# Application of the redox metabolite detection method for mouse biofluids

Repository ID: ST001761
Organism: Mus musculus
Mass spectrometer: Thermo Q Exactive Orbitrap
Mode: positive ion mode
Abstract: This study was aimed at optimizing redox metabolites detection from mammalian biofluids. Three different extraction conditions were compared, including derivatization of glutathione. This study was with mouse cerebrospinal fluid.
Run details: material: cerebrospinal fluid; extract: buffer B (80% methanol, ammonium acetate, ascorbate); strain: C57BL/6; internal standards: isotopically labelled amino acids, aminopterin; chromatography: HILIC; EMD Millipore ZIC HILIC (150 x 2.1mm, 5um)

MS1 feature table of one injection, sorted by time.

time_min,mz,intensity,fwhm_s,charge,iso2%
15.40,550.217,1.8e4,59,-,-
15.40,375.902,1.7e4,12,-,-
15.43,140.107,2.2e4,11,-,-
15.45,111.055,2.4e4,123,-,-
15.45,210.112,2.0e4,15,-,-
15.48,166.144,2.0e4,35,-,-
15.48,188.941,1.9e4,59,-,-
15.48,364.136,1.6e4,20,-,-
15.50,137.025,2.7e4,15,-,-
15.50,261.946,2.3e4,88,-,-
15.50,159.157,1.7e4,9,-,-
15.53,120.089,2.0e4,45,-,-
15.53,480.233,1.9e4,17,-,-
15.53,91.054,1.8e4,12,-,-
15.53,200.128,1.8e4,14,-,-
15.53,273.253,1.6e4,17,-,-
15.55,118.068,2.6e4,212,-,-
15.55,476.198,2.0e4,23,-,-
15.55,185.184,1.9e4,12,-,-
15.55,178.903,1.6e4,18,-,-
15.55,145.122,1.5e4,9,-,-
15.58,98.984,4.1e4,29,-,-
15.58,116.016,1.8e4,14,-,-
15.58,425.287,1.7e4,20,-,-
15.58,169.170,1.7e4,21,-,-
15.60,133.101,2.0e4,41,-,-
15.60,300.201,1.8e4,15,-,-
15.60,300.923,1.7e4,36,-,-
15.63,136.076,2.2e4,80,-,-
15.65,251.070,2.3e4,97,-,-
15.65,212.986,1.9e4,35,-,-
15.65,288.195,1.6e4,20,-,-
15.68,424.363,2.9e4,18,-,-
15.68,112.039,1.8e4,30,-,-
15.68,187.945,1.7e4,21,-,-
15.68,211.952,1.7e4,35,-,-
15.70,230.175,2.3e4,196,-,-
15.70,686.199,2.1e4,62,-,-
15.70,154.948,1.9e4,30,-,-
15.70,144.102,1.8e4,11,-,-
15.70,137.096,1.6e4,12,-,-
15.73,170.925,2.1e4,30,-,-
15.73,196.133,1.8e4,30,-,-
15.73,418.893,1.8e4,17,-,-
15.73,182.009,1.5e4,12,-,-
15.75,217.107,2.4e4,155,-,-
15.75,116.002,2.2e4,27,-,-
15.75,227.163,1.6e4,17,-,-
15.78,98.984,3.0e4,12,-,-
15.78,129.102,2.2e4,56,-,-
15.78,129.066,2.1e4,78,-,-
15.78,333.334,1.9e4,17,-,-
15.78,136.112,1.8e4,11,-,-
15.78,184.133,1.8e4,48,-,-
15.80,125.038,4.1e4,109,-,-
15.80,285.200,2.4e4,21,-,-
15.80,179.990,1.9e4,29,-,-
15.80,154.123,1.9e4,9,-,-
15.80,84.044,1.9e4,68,-,-
15.80,453.902,1.6e4,21,-,-
15.83,210.112,2.1e4,12,-,-
15.83,143.048,1.7e4,18,-,-
15.83,182.024,1.6e4,12,-,-
15.83,165.068,1.6e4,17,-,-
15.85,413.883,2.2e4,50,-,-
15.85,137.025,2.2e4,17,-,-
15.85,151.075,2.0e4,11,-,-
15.85,195.088,1.7e4,6,-,-
15.85,289.273,1.7e4,21,-,-
15.85,223.096,1.6e4,21,-,-
15.85,306.300,1.6e4,14,-,-
15.85,124.076,1.5e4,14,-,-
15.88,394.352,2.5e4,21,-,-
15.88,200.201,1.9e4,20,-,-
15.88,256.175,1.8e4,14,-,-
15.88,400.253,1.7e4,12,-,-
15.88,364.136,1.7e4,12,-,-
15.90,98.984,3.6e4,12,-,-
15.90,117.139,2.6e4,66,-,-
15.90,194.154,2.5e4,170,-,-
15.90,156.102,2.2e4,29,-,-
15.90,539.163,1.8e4,23,-,-
15.90,152.118,1.8e4,12,-,-
15.90,760.217,1.7e4,15,-,-
15.90,273.253,1.7e4,30,-,-
15.90,137.071,1.6e4,17,-,-
15.90,375.925,1.5e4,39,-,-
15.93,126.055,4.0e4,92,-,-
15.93,239.128,2.3e4,80,-,-
15.93,556.441,1.7e4,18,-,-
15.95,380.336,1.8e4,32,-,-
15.95,142.134,1.6e4,12,-,-
15.98,156.077,2.5e4,116,-,-
15.98,294.206,1.9e4,18,-,-
15.98,200.172,1.7e4,20,-,-
16.00,278.268,2.4e4,42,-,-
16.00,708.487,2.0e4,35,-,-
16.00,166.123,1.8e4,42,-,-
16.00,227.200,1.8e4,9,-,-
16.00,141.102,1.8e4,11,-,-
16.00,425.287,1.6e4,33,-,-
16.00,154.134,1.6e4,9,-,-
16.03,98.984,3.9e4,30,-,-
16.03,155.047,2.3e4,14,-,-
16.03,137.096,1.9e4,8,-,-
16.03,297.058,1.7e4,18,-,-
16.05,414.005,7.5e4,6,-,-
16.05,183.168,3.2e4,127,-,-
16.05,140.107,2.5e4,30,-,-
16.05,305.268,2.3e4,29,-,-
16.05,309.226,2.2e4,39,-,-
16.05,165.139,1.7e4,17,-,-
16.08,130.933,3.7e4,133,-,-
16.08,158.118,2.7e4,189,-,-
16.08,116.071,2.2e4,18,-,-
16.08,129.091,2.1e4,59,-,-
16.08,129.102,1.9e4,27,-,-
16.08,87.044,1.8e4,20,-,-
16.10,126.091,2.3e4,51,-,-
16.10,304.936,1.8e4,41,-,-
16.10,284.294,1.7e4,24,-,-
16.10,103.131,1.6e4,17,-,-
16.10,130.123,1.6e4,17,-,-
16.13,177.112,2.4e4,12,-,-
16.13,195.138,1.9e4,26,-,-
16.13,223.096,1.8e4,59,-,-
16.13,155.081,1.7e4,15,-,-
16.13,91.054,1.6e4,32,-,-
16.13,136.112,1.6e4,18,-,-
16.15,557.246,5.6e4,15,-,-
16.15,317.149,3.3e4,223,-,-
16.15,170.117,3.2e4,221,-,-
16.15,435.300,2.9e4,33,-,-
16.15,409.183,2.3e4,47,-,-
16.15,424.363,2.2e4,42,-,-
16.15,415.211,2.2e4,97,-,-
16.15,169.170,2.0e4,24,-,-
16.15,171.959,2.0e4,86,-,-
16.15,472.339,1.7e4,42,-,-
16.15,144.102,1.6e4,33,-,-
16.18,580.322,4.6e4,48,-,-
16.18,208.133,2.0e4,33,-,-
16.18,364.136,1.9e4,27,-,-
16.20,468.388,2.8e4,35,-,-
16.20,437.345,2.4e4,41,-,-
16.20,173.117,2.2e4,15,-,-
16.20,200.128,1.9e4,30,-,-
16.20,708.487,1.9e4,9,-,-
16.20,236.164,1.6e4,21,-,-
16.20,180.964,1.5e4,12,-,-
16.23,464.143,3.3e4,35,-,-
16.23,169.086,2.4e4,237,-,-
16.23,300.201,1.9e4,36,-,-
16.23,210.112,1.8e4,35,-,-
16.23,164.136,1.7e4,8,-,-
16.26,188.129,2.6e4,166,-,-
16.26,121.101,2.4e4,110,-,-
16.26,488.300,2.3e4,62,-,-
16.28,150.027,3.6e4,94,-,-
16.28,113.071,2.0e4,41,-,-
16.28,832.238,1.6e4,14,-,-
16.28,165.091,1.5e4,12,-,-
16.31,170.925,2.2e4,39,-,-
16.31,129.139,1.8e4,21,-,-
16.31,294.206,1.6e4,18,-,-
16.36,418.893,2.2e4,60,-,-
16.36,251.070,2.0e4,57,-,-
16.36,143.081,1.9e4,15,-,-
16.36,335.906,1.6e4,29,-,-
16.38,254.175,2.1e4,57,-,-
16.38,154.948,2.0e4,53,-,-
16.41,314.146,1.6e4,24,-,-
16.41,209.165,1.5e4,12,-,-
16.43,79.021,2.4e4,128,-,-
16.43,226.097,2.3e4,60,-,-
16.43,120.089,2.0e4,50,-,-
16.43,453.902,2.0e4,17,-,-
16.43,308.279,1.9e4,11,-,-
16.43,340.915,1.8e4,9,-,-
16.43,139.087,1.8e4,23,-,-
16.46,127.075,3.2e4,226,-,-
16.46,127.050,2.0e4,72,-,-
16.46,358.979,1.9e4,20,-,-
16.48,350.326,1.9e4,9,-,-
16.48,116.002,1.7e4,33,-,-
16.51,180.159,2.6e4,139,-,-
16.51,489.397,2.5e4,36,-,-
16.51,126.128,2.3e4,66,-,-
16.51,435.300,2.2e4,45,-,-
16.51,550.217,2.0e4,63,-,-
16.51,88.112,1.9e4,18,-,-
16.51,187.096,1.8e4,27,-,-
16.51,126.066,1.8e4,17,-,-
16.51,164.128,1.7e4,38,-,-
16.51,133.101,1.7e4,32,-,-
16.53,218.895,2.6e4,51,-,-
16.53,116.071,2.2e4,113,-,-
16.53,285.200,2.1e4,72,-,-
16.53,191.128,1.9e4,26,-,-
16.53,195.088,1.8e4,12,-,-
